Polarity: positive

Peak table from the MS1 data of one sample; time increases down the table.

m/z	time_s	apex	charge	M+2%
758.420	206	3.2e3	-	-
805.787	207	2.8e3	-	-
533.843	207	2.4e3	-	-
881.228	207	4.4e3	-	-
199.188	207	3.8e3	-	-
775.500	208	1.7e4	-	-
904.496	208	7.9e3	-	-
678.689	208	5.1e3	-	-
555.353	208	4.3e3	2	-
986.627	208	3.9e3	-	-
769.441	208	2.9e3	-	-
751.475	208	2.6e3	-	-
775.428	209	1.7e4	-	-
835.000	209	1.5e4	-	-
723.866	209	1.3e4	-	-
775.568	209	1.3e4	-	-
724.001	209	8.4e3	-	-
775.716	209	7.7e3	-	-
750.461	209	6.1e3	1	-
229.139	209	5.7e3	-	-
678.814	209	3.3e3	-	-
769.691	209	2.8e3	-	-
772.444	209	2.7e3	-	-
574.358	209	2.4e3	-	-
723.800	209	1.3e4	-	-
835.150	209	1.2e4	-	-
775.642	209	1.0e4	-	-
723.933	209	1.0e4	-	-
835.384	209	7.0e3	-	-
724.069	209	5.0e3	-	-
732.450	209	2.5e3	-	-
720.795	209	2.3e3	2	-
304.247	209	1.0e4	1	-
835.631	209	3.4e3	-	-
775.859	209	3.2e3	-	-
844.008	209	3.1e3	-	-
703.511	209	2.8e3	-	-
272.933	210	8.9e3	-	-
760.588	210	3.3e3	-	-
668.913	210	3.1e3	-	-
188.917	210	2.6e3	-	-
239.966	210	9.9e3	-	-
577.365	210	4.3e3	2	-
203.033	210	2.4e3	-	-
331.210	210	1.0e4	-	-
257.979	210	7.2e3	-	-
177.953	210	2.6e3	-	-
98.985	211	5.0e3	-	-
90.526	211	4.4e3	-	-
183.078	211	3.7e3	-	-
205.060	211	2.5e3	-	-
316.055	211	1.4e4	-	-
280.100	211	8.0e3	-	-
231.907	211	6.6e3	-	-
100.112	211	3.4e3	-	-
361.868	211	2.3e3	-	-
748.445	211	9.8e3	1	-
760.577	211	3.9e3	-	-
332.241	211	3.0e3	-	-
218.974	211	2.6e3	-	-
599.377	212	4.1e3	-	-
193.131	213	3.3e3	-	-
882.890	213	3.1e3	2	-
621.393	213	3.4e3	2	-
712.049	213	5.1e3	3	-
679.354	213	2.8e3	2	-
678.768	214	3.7e3	-	-
648.768	214	4.5e3	2	-
678.565	214	3.9e3	-	-
847.959	214	2.9e3	2	-
678.972	214	2.3e3	-	-
775.642	214	2.3e3	-	-
643.406	214	3.7e3	2	-
608.304	215	2.6e3	-	-
209.201	215	2.9e3	-	-
665.417	216	3.6e3	2	-
714.854	216	1.1e4	2	-
706.871	216	9.0e3	2	-
476.905	216	8.9e3	3	-
613.341	216	7.6e3	2	-
970.420	216	6.3e3	2	-
659.936	216	3.5e3	3	-
725.846	216	3.2e3	2	-
733.828	216	2.9e3	2	-
239.969	216	9.4e3	-	-
998.506	216	2.6e3	-	-
245.914	216	2.4e3	-	-
687.429	217	3.5e3	2	-
149.060	217	1.7e4	1	-
217.104	217	8.3e3	-	-
236.168	217	5.5e3	-	-
199.131	217	5.4e3	-	-
295.049	217	5.3e3	-	-
720.452	217	4.3e3	1	-
703.579	218	3.0e3	-	-
646.321	218	3.3e3	-	-
732.456	218	2.9e3	-	-
861.756	218	2.7e3	-	-
703.570	218	2.4e3	-	-
646.575	218	4.7e3	2	-
